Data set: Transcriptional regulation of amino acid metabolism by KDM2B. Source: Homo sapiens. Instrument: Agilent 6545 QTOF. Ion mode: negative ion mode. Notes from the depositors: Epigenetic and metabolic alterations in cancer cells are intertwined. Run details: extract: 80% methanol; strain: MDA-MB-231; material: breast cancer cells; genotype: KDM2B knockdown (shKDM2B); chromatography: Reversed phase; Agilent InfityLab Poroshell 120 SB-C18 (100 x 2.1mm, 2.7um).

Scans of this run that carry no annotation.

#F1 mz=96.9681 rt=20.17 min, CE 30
<pre>
{78.9574, 100.0}
{79.9557, 27.7}
</pre>

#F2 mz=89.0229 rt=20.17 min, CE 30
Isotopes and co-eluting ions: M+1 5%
<pre>
{71.0128, 4.4}
{72.1153, 7.8}
{75.1203, 4.1}
{89.0233, 100.0}
</pre>

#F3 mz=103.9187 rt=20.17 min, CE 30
<pre>
{71.5609, 13.2}
{72.9916, 18.4}
{87.9238, 15.9}
{103.9189, 100.0}
</pre>

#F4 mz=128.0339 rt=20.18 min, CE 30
<pre>
{81.0241, 36.2}
{91.8962, 34.8}
{92.8961, 32.0}
{112.0621, 36.0}
{128.0344, 100.0}
</pre>

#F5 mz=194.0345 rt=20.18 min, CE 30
<pre>
{61.0087, 23.3}
{71.9373, 10.2}
{88.0067, 18.7}
{89.0033, 50.4}
{90.9320, 56.5}
{91.9296, 6.4}
{92.9275, 100.0}
{116.0022, 8.9}
{116.9981, 21.5}
{130.9909, 18.4}
{146.0242, 10.1}
{148.9185, 16.5}
{150.8978, 15.9}
{158.8449, 12.8}
{162.8380, 9.6}
{164.0370, 10.5}
{190.0039, 7.2}
{190.9990, 21.2}
</pre>

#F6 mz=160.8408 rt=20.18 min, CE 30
<pre>
{58.9931, 3.1}
{72.9916, 4.8}
{75.0074, 3.3}
{100.0078, 13.2}
{101.0036, 66.3}
{125.8718, 3.9}
{132.9799, 4.8}
{141.8672, 3.9}
{155.8645, 2.8}
{157.8621, 3.6}
{158.8430, 10.3}
{160.8403, 100.0}
</pre>

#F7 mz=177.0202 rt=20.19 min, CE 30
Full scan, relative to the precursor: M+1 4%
<pre>
{78.9574, 23.1}
{90.9320, 4.2}
{100.0077, 12.5}
{101.0036, 100.0}
{115.9194, 8.0}
{118.8983, 6.3}
{131.0137, 7.1}
{132.9421, 4.3}
{134.8927, 4.0}
{141.8672, 5.6}
{146.0258, 25.4}
{158.9244, 7.5}
{175.0036, 19.3}
</pre>

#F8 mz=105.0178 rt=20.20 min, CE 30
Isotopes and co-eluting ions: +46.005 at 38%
<pre>
{72.9916, 72.1}
{87.9238, 48.8}
{105.0180, 100.0}
</pre>

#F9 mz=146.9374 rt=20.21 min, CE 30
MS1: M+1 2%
<pre>
{58.9574, 9.9}
{61.9788, 8.5}
{73.9539, 9.5}
{87.9238, 70.7}
{102.9472, 100.0}
{123.8498, 10.0}
</pre>

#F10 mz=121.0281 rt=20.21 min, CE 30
<pre>
{50.1629, 4.1}
{66.4275, 4.5}
{68.5012, 5.5}
{70.6464, 4.8}
{71.6856, 5.6}
{73.5849, 4.6}
{93.1352, 5.1}
{121.0281, 100.0}
</pre>

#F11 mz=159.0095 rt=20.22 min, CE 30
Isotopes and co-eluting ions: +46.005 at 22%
<pre>
{70.9017, 1.5}
{72.9591, 1.5}
{100.0077, 9.7}
{101.0036, 21.3}
{114.9874, 2.3}
{130.0152, 1.5}
{130.9822, 7.3}
{141.8672, 2.5}
{155.8645, 2.4}
{159.0102, 100.0}
</pre>

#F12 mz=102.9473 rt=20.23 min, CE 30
<pre>
{59.6698, 21.2}
{87.9238, 100.0}
{88.9333, 20.1}
{99.8334, 22.0}
{100.2634, 21.2}
</pre>

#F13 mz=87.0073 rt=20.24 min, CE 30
<pre>
{87.0075, 100.0}
</pre>

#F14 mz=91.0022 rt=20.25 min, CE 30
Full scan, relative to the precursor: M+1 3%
<pre>
{57.8237, 49.4}
{71.4032, 100.0}
</pre>

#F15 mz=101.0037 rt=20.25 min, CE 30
<pre>
{50.8286, 7.9}
{52.2501, 8.4}
{59.4322, 9.1}
{60.9513, 9.0}
{69.7474, 74.6}
{71.4806, 8.9}
{90.1387, 10.0}
{101.0034, 100.0}
</pre>

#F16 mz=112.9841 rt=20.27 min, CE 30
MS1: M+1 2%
<pre>
{68.9943, 100.0}
{112.9837, 4.4}
</pre>

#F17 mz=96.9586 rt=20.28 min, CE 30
<pre>
{78.9574, 18.7}
{79.9556, 4.7}
{96.9584, 100.0}
</pre>

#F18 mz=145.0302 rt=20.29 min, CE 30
<pre>
{68.0522, 8.9}
{87.0244, 25.9}
{95.1230, 9.6}
{101.0036, 32.0}
{145.0299, 100.0}
</pre>

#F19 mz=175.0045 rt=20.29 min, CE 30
<pre>
{72.9916, 4.1}
{75.0074, 7.2}
{100.0069, 19.7}
{101.0037, 34.2}
{103.9191, 14.3}
{118.9647, 6.7}
{130.9427, 100.0}
{145.0286, 13.3}
{146.0257, 28.7}
{146.9594, 83.5}
</pre>

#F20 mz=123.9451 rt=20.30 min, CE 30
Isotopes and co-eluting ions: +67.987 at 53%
<pre>
{70.2483, 34.6}
{71.6379, 100.0}
{102.7829, 42.5}
{121.4319, 37.6}
</pre>

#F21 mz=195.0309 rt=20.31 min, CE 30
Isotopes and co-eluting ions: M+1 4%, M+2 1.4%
<pre>
{61.0087, 19.8}
{89.0033, 35.9}
{91.9196, 6.2}
{92.9275, 87.1}
{107.9142, 9.8}
{116.9981, 21.9}
{118.8982, 31.1}
{119.0140, 7.4}
{130.9909, 12.2}
{146.0258, 4.5}
{148.9168, 15.4}
{150.8978, 9.7}
{160.8403, 100.0}
{165.8918, 8.7}
{190.0014, 5.6}
{190.9995, 20.3}
{193.0152, 20.3}
{195.0301, 12.6}
</pre>

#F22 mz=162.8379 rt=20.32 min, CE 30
<pre>
{71.8939, 3.0}
{74.9526, 4.7}
{87.9238, 3.6}
{101.0036, 3.5}
{103.0196, 4.2}
{103.9190, 7.0}
{118.9918, 12.2}
{133.0294, 6.3}
{143.8643, 2.5}
{157.8621, 5.7}
{160.8403, 3.9}
{162.8380, 100.0}
</pre>

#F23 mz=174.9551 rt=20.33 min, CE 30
<pre>
{70.9833, 5.2}
{72.9916, 6.5}
{75.0074, 5.0}
{100.0070, 16.7}
{101.0037, 38.9}
{103.9192, 13.9}
{118.9647, 8.3}
{130.9427, 100.0}
{145.0285, 13.9}
{146.0259, 24.4}
{146.9594, 98.1}
</pre>

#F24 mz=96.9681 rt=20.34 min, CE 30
<pre>
{78.9574, 100.0}
{79.9556, 27.1}
</pre>

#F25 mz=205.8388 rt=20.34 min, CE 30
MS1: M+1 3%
<pre>
{75.0074, 10.4}
{87.9238, 8.9}
{101.0036, 13.6}
{101.9235, 8.7}
{103.9190, 8.5}
{115.9430, 9.2}
{118.8983, 7.5}
{125.8717, 72.6}
{131.0131, 31.1}
{157.8618, 100.0}
{159.0085, 57.6}
{160.8419, 36.5}
{160.9525, 7.0}
{161.8490, 56.1}
{162.9819, 10.4}
{176.9703, 12.3}
{202.9270, 18.6}
{205.8370, 7.4}
</pre>

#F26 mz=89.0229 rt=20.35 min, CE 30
<pre>
{57.9432, 5.1}
{59.0124, 6.0}
{60.9915, 5.7}
{89.0225, 100.0}
</pre>

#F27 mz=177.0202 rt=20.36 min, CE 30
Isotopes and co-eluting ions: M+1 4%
<pre>
{78.9574, 20.7}
{100.0078, 12.3}
{101.0035, 100.0}
{115.9193, 5.4}
{118.8980, 8.7}
{131.0150, 8.0}
{132.9421, 4.5}
{141.8672, 5.2}
{146.0257, 30.7}
{158.9247, 6.7}
{175.0037, 20.5}
</pre>

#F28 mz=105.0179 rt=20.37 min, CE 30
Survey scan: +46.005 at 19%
<pre>
{59.0124, 18.8}
{72.9916, 45.7}
{87.9238, 43.8}
{105.0180, 100.0}
</pre>

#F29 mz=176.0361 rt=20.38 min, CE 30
<pre>
{75.0074, 4.0}
{78.9574, 18.3}
{100.0077, 27.9}
{101.0035, 100.0}
{131.0152, 7.0}
{131.9446, 4.5}
{145.0301, 5.3}
{146.0256, 58.4}
{146.9610, 11.5}
{158.9247, 5.3}
{174.0090, 5.0}
{176.0340, 10.2}
</pre>

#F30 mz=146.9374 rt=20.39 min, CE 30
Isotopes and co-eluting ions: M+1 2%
<pre>
{58.9574, 8.4}
{87.9238, 62.2}
{102.9472, 100.0}
{103.9190, 8.8}
{104.1223, 6.2}
</pre>

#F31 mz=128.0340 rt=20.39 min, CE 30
<pre>
{78.7283, 49.8}
{120.2751, 55.9}
{128.0330, 100.0}
</pre>

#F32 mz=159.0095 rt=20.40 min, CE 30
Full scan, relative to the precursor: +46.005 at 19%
<pre>
{53.0033, 1.1}
{100.0078, 7.4}
{101.0036, 17.0}
{114.9874, 1.5}
{130.9823, 7.2}
{131.9834, 1.2}
{137.9775, 1.1}
{141.8656, 1.6}
{153.8666, 2.0}
{155.8645, 1.4}
{159.0102, 100.0}
</pre>

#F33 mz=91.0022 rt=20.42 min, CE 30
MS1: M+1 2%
<pre>
{50.8760, 82.5}
{72.5307, 100.0}
{80.8135, 84.0}
</pre>

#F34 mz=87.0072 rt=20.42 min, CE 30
<pre>
{87.0075, 100.0}
</pre>

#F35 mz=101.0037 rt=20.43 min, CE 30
<pre>
{56.8096, 12.0}
{66.4290, 9.1}
{71.4027, 19.9}
{74.6501, 8.8}
{78.9580, 10.7}
{84.7691, 8.5}
{89.6874, 9.8}
{90.8269, 8.5}
{95.9075, 8.4}
{101.0035, 100.0}
</pre>

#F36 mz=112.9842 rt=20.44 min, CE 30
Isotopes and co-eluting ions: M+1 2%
<pre>
{68.9943, 100.0}
{70.2880, 7.1}
{112.9837, 4.8}
</pre>

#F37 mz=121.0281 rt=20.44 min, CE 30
<pre>
{56.0024, 4.9}
{69.0345, 4.4}
{72.9603, 5.4}
{121.0281, 100.0}
</pre>

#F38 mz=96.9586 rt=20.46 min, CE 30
<pre>
{78.9574, 22.6}
{79.9557, 3.9}
{96.9584, 100.0}
</pre>

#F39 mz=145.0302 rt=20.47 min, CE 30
<pre>
{72.0056, 6.8}
{87.0244, 23.2}
{101.0036, 22.3}
{145.0302, 100.0}
</pre>

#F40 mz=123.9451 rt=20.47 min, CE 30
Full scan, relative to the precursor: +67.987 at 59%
<pre>
{63.1655, 36.0}
{70.1607, 34.9}
{71.1464, 100.0}
{75.9095, 39.3}
{78.8596, 33.5}
{80.2262, 42.7}
{97.7226, 45.5}
{111.1718, 38.1}
{118.1188, 36.0}
{121.7550, 37.5}
</pre>

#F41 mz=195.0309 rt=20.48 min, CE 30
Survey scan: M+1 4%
<pre>
{61.0086, 22.4}
{75.0074, 5.8}
{88.0075, 4.3}
{89.0041, 37.2}
{92.9274, 72.9}
{96.9584, 4.5}
{107.9153, 5.9}
{116.9993, 14.9}
{118.8981, 29.5}
{130.9909, 12.3}
{147.9254, 8.6}
{148.9185, 8.3}
{160.8421, 100.0}
{165.8918, 12.7}
{190.9990, 13.5}
{193.0146, 18.9}
{195.0301, 11.4}
</pre>

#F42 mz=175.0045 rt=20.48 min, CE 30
<pre>
{72.9916, 6.2}
{75.0074, 7.1}
{100.0069, 20.6}
{101.0036, 44.3}
{103.9192, 14.9}
{104.9271, 4.2}
{118.9650, 9.8}
{130.9427, 100.0}
{145.0282, 17.2}
{146.0260, 31.3}
{146.9593, 100.0}
</pre>

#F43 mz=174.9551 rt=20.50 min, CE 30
<pre>
{72.9916, 4.8}
{75.0074, 6.5}
{100.0069, 23.0}
{101.0037, 48.5}
{103.9190, 11.4}
{118.9647, 7.9}
{130.9427, 100.0}
{145.0286, 15.5}
{146.0257, 25.3}
{146.9594, 92.2}
</pre>

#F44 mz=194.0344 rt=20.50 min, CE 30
<pre>
{60.0122, 9.8}
{61.0087, 26.9}
{88.0075, 17.5}
{89.0034, 60.0}
{90.9321, 62.3}
{92.9275, 100.0}
{102.9472, 11.1}
{116.9993, 27.5}
{118.0300, 10.5}
{119.0140, 9.6}
{130.9909, 18.3}
{146.0258, 13.7}
{148.9185, 12.1}
{150.8978, 10.0}
{158.8449, 11.7}
{162.8380, 9.2}
{164.0370, 14.9}
{190.9990, 26.2}
</pre>

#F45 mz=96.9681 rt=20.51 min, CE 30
<pre>
{78.9574, 100.0}
{79.9557, 19.2}
</pre>

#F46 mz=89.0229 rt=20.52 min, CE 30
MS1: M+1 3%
<pre>
{59.0124, 8.9}
{60.9915, 6.5}
{71.0123, 4.9}
{76.9047, 4.2}
{89.0232, 100.0}
</pre>

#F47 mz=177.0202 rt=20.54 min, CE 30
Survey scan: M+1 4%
<pre>
{78.9574, 20.4}
{100.0077, 14.6}
{101.0036, 100.0}
{115.9193, 7.1}
{118.8983, 8.6}
{131.0135, 7.4}
{133.0296, 7.0}
{134.8941, 4.4}
{141.8672, 7.0}
{146.0258, 30.9}
{158.9249, 9.2}
{175.0038, 20.1}
</pre>

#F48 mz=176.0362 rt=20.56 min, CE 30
<pre>
{78.9573, 16.7}
{90.9320, 4.3}
{100.0077, 24.7}
{101.0036, 100.0}
{130.9426, 5.9}
{132.9421, 4.7}
{145.0301, 5.4}
{146.0258, 67.4}
{146.9595, 10.3}
{158.9247, 6.3}
{174.0085, 7.5}
{176.0346, 12.3}
</pre>

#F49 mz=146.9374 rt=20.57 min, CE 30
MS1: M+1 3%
<pre>
{58.9574, 10.7}
{61.0897, 10.1}
{87.9239, 52.2}
{100.9718, 8.1}
{102.9474, 100.0}
{103.9190, 18.2}
{131.0308, 7.8}
</pre>

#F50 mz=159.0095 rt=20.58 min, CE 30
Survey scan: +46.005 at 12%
<pre>
{56.0832, 1.0}
{100.0078, 6.5}
{101.0036, 18.7}
{115.0190, 1.2}
{130.9823, 6.4}
{155.8645, 2.2}
{159.0102, 100.0}
</pre>

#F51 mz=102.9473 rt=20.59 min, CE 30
<pre>
{57.0333, 26.8}
{69.0301, 28.1}
{72.9615, 28.6}
{87.9238, 100.0}
</pre>

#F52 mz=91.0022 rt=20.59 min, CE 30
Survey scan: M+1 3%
<pre>
{59.5279, 99.3}
{68.5684, 77.5}
{72.1949, 93.6}
{72.6903, 100.0}
</pre>

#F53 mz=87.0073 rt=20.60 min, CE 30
<pre>
{62.7472, 29.5}
{62.9618, 31.9}
{67.7354, 25.8}
{71.5597, 47.7}
{87.0075, 100.0}
</pre>

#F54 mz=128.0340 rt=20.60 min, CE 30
<pre>
{61.9136, 29.0}
{90.0154, 30.7}
{128.0344, 100.0}
</pre>

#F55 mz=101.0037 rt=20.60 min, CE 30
<pre>
{57.3265, 6.8}
{71.4021, 15.0}
{96.1753, 7.0}
{101.0034, 100.0}
</pre>

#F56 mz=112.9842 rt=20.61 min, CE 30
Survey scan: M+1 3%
<pre>
{68.9943, 100.0}
{112.9848, 5.2}
</pre>

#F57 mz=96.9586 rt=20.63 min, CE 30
<pre>
{78.9574, 24.6}
{79.9556, 4.4}
{96.9584, 100.0}
</pre>

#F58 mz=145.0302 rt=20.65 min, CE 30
<pre>
{87.0244, 22.1}
{94.9139, 7.4}
{101.0036, 27.0}
{145.0300, 100.0}
</pre>

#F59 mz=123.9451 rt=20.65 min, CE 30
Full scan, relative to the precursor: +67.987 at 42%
<pre>
{51.7939, 50.6}
{61.2731, 48.5}
{64.8216, 51.2}
{65.5590, 52.9}
{68.3037, 54.4}
{71.6995, 100.0}
{96.4200, 48.4}
</pre>

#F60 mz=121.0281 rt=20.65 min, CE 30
<pre>
{54.7237, 4.7}
{70.1356, 4.5}
{70.6932, 4.3}
{71.1447, 13.5}
{115.9300, 5.8}
{121.0280, 100.0}
</pre>
